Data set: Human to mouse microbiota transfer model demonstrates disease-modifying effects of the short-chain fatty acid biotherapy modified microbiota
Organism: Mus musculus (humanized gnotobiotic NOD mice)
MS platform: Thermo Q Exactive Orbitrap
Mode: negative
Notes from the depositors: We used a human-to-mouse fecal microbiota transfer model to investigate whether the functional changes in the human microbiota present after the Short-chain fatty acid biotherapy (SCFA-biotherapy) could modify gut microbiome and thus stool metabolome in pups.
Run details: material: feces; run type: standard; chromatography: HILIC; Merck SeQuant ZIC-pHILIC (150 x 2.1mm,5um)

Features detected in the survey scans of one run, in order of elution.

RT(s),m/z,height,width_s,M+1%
235,605.2547,8.4e4,12,-
235,207.1390,8.3e4,21,-
235,510.2520,7.7e4,17,-
235,117.0191,6.8e4,8,-
236,199.1338,1.8e5,19,-
236,348.1771,1.3e5,15,-
237,581.2400,1.6e5,22,-
238,498.1684,1.4e5,11,-
238,476.2602,1.2e5,12,-
238,891.5693,9.7e4,10,-
239,201.1132,1.5e5,21,-
239,197.1182,1.1e5,6,-
239,89.0243,7.9e4,31,-
240,324.6395,1.6e5,17,-
240,137.0355,1.1e5,35,-
240,153.0920,1.0e5,26,-
240,157.0870,9.7e4,30,-
240,241.1443,9.6e4,23,-
241,200.1290,1.2e5,12,-
241,257.1179,9.6e4,11,-
242,150.0088,1.9e5,10,-
242,103.0399,1.6e5,38,-
242,647.2345,1.1e5,16,-
243,164.0351,1.1e5,15,-
243,151.0062,1.1e5,16,-
243,170.0820,7.9e4,4,-
244,185.1055,1.5e5,13,-
244,329.2332,1.1e5,14,-
244,164.1160,1.1e5,17,-
244,438.2884,9.1e4,9,-
244,95.9800,1.3e5,30,-
244,155.0712,1.2e5,13,-
244,229.1079,1.2e5,13,-
244,197.0819,8.7e4,6,-
246,136.0515,2.3e5,5,-
246,171.0664,1.5e5,18,-
247,227.1291,1.5e5,30,-
247,742.4976,1.2e5,6,-
247,101.0426,1.0e5,10,-
247,159.1024,8.2e4,8,-
248,89.2908,1.2e5,10,-
249,888.5843,2.3e5,27,-
249,198.1499,1.5e5,12,-
249,203.0825,1.2e5,9,-
249,679.2245,1.2e5,19,-
250,432.2464,2.1e5,5,-
250,1190.9083,2.0e5,20,88
250,448.3893,1.9e5,10,-
250,227.2318,1.7e5,7,-
250,600.2602,1.2e5,22,-
251,163.0764,2.1e5,13,-
251,185.1181,2.0e5,26,-
252,89.2911,1.5e5,13,-
252,282.0852,1.4e5,20,-
252,225.1132,1.3e5,14,-
252,516.3307,1.3e5,15,-
253,454.2786,2.0e5,33,-
253,351.2151,1.6e5,17,-
253,214.1811,1.0e5,9,-
254,532.2533,1.9e5,34,-
254,209.1909,1.9e5,26,-
254,716.4730,1.8e5,41,-
255,183.1023,1.7e5,23,-
255,143.1017,1.4e5,16,-
255,115.0398,1.2e5,11,-
255,99.0449,1.0e5,8,-
255,903.5885,1.5e5,19,-
255,112.0775,1.5e5,20,-
255,161.1012,1.4e5,26,-
255,89.0242,1.2e5,9,-
255,92.0654,1.0e5,20,-
256,238.1072,2.0e5,31,-
256,221.0818,1.6e5,51,-
256,108.0749,1.4e5,24,-
257,432.3935,2.1e5,27,-
257,406.2723,1.5e5,20,-
257,225.1500,1.5e5,13,-
257,512.3047,1.3e5,7,-
257,91.0700,1.2e5,17,-
258,355.2725,1.9e5,32,-
258,538.2603,1.9e5,61,-
258,510.3067,1.7e5,16,-
258,381.2021,1.4e5,5,-
258,187.0973,1.4e5,22,-
258,143.1135,1.2e5,10,-
258,132.8678,1.0e5,7,-
259,432.2484,1.9e5,4,-
259,233.1547,1.6e5,22,-
259,448.1886,1.3e5,8,-
260,89.0426,1.4e5,23,-
260,393.2914,1.3e5,20,-
260,101.0605,8.9e4,6,-
261,401.1242,1.1e5,5,-
261,129.0555,1.1e5,5,-
262,227.1710,2.2e5,5,-
262,331.1296,1.6e5,13,-
263,225.0076,2.2e5,24,-
263,448.2030,2.0e5,20,-
263,963.5959,1.5e5,17,-
263,91.0219,1.1e5,19,-
263,250.1449,1.0e5,19,-
264,514.3634,2.0e5,16,-
264,432.2165,1.5e5,20,-
264,201.1132,1.3e5,26,-
265,313.1195,2.1e5,20,-
265,105.0376,1.4e5,16,-
265,492.2709,1.1e5,14,-
266,907.5675,1.2e5,17,-
267,199.1337,6.8e4,11,-
268,248.0926,1.1e5,19,-
269,761.4589,1.0e5,17,-
269,128.0352,8.3e4,34,-
270,127.8972,1.0e5,36,-
270,241.2170,9.5e4,19,-
271,202.0872,7.1e4,9,-
271,225.1131,6.0e4,6,-
271,240.0849,4.9e4,5,-
271,117.0192,4.8e4,30,-
272,514.1584,1.0e5,7,-
272,101.0426,6.2e4,23,-
272,226.1084,6.2e4,18,-
272,325.1854,4.9e4,4,-
273,476.2601,1.3e5,29,-
273,145.0514,6.1e4,6,-
273,367.1786,5.6e4,10,-
273,120.0565,5.5e4,9,-
274,514.2212,1.4e5,13,-
274,165.0919,1.4e5,27,-
274,909.5644,8.7e4,15,-
274,107.0360,8.4e4,4,-
274,213.1131,5.9e4,12,-
274,285.1352,4.5e4,7,-
275,620.2474,9.4e4,20,-
275,642.2297,8.7e4,17,-
275,139.0070,7.0e4,8,-
275,135.9710,6.3e4,5,-
275,161.0451,4.9e4,5,-
275,124.0515,4.1e4,15,-
276,171.0200,8.3e4,9,-
276,143.0349,7.3e4,14,-
276,469.1609,6.1e4,14,-
276,148.9524,1.5e5,25,-
276,600.2606,1.3e5,30,-
276,140.0715,5.8e4,20,-
276,222.1579,4.6e4,7,-
277,282.0853,7.6e4,20,-
277,554.2713,6.0e4,8,-
277,144.9700,5.4e4,6,-
277,116.9284,4.8e4,6,-
278,558.2473,1.3e5,21,-
279,298.1898,6.4e4,9,-
279,142.9171,4.5e4,6,-
279,119.0350,3.9e4,20,-
280,171.0735,1.5e5,10,-
280,205.0687,1.5e5,9,-
280,205.0100,1.4e5,21,-
280,171.0287,1.2e5,16,-
280,706.2241,7.4e4,13,-
280,300.1577,5.4e4,8,-
280,397.0716,5.0e4,19,-
281,373.1969,1.7e5,28,-
281,101.0242,9.5e4,11,-
281,93.0708,9.1e4,16,-
281,138.9414,7.3e4,6,-
281,457.1787,7.2e4,19,-
281,172.9577,6.8e4,26,-
281,313.0789,4.6e4,10,-
281,100.9887,3.9e4,8,-
282,87.0450,6.6e4,20,-
282,560.2437,6.6e4,17,-
282,315.1346,5.7e4,7,-
282,125.0606,4.8e4,18,-
283,292.1918,5.4e4,23,-
284,205.0521,2.2e5,19,-
284,171.0606,1.8e5,16,-
284,622.2432,1.6e5,26,-
284,91.0300,1.2e5,6,-
284,148.0515,7.4e4,6,-
284,111.0563,6.2e4,29,-
284,199.0610,4.7e4,9,-
284,140.9192,4.4e4,18,-
284,191.1285,4.1e4,11,-
285,153.0920,1.6e5,22,-
285,205.0732,1.5e5,11,-
285,205.0046,1.4e5,9,-
285,171.0769,1.2e5,13,-
285,309.1714,5.5e4,6,-
286,128.0620,2.2e5,15,-
286,171.0680,1.6e5,7,-
286,129.0548,1.4e5,21,-
286,145.0869,1.3e5,36,-
286,265.1476,9.1e4,22,-
286,96.9772,8.9e4,36,-
286,170.9970,4.9e4,22,-
286,644.2256,4.5e4,7,-
286,774.6439,4.4e4,17,-
286,92.0655,3.8e4,10,-
287,205.0622,1.7e5,14,-
287,533.2529,1.5e5,36,-
287,453.3342,1.2e5,38,-
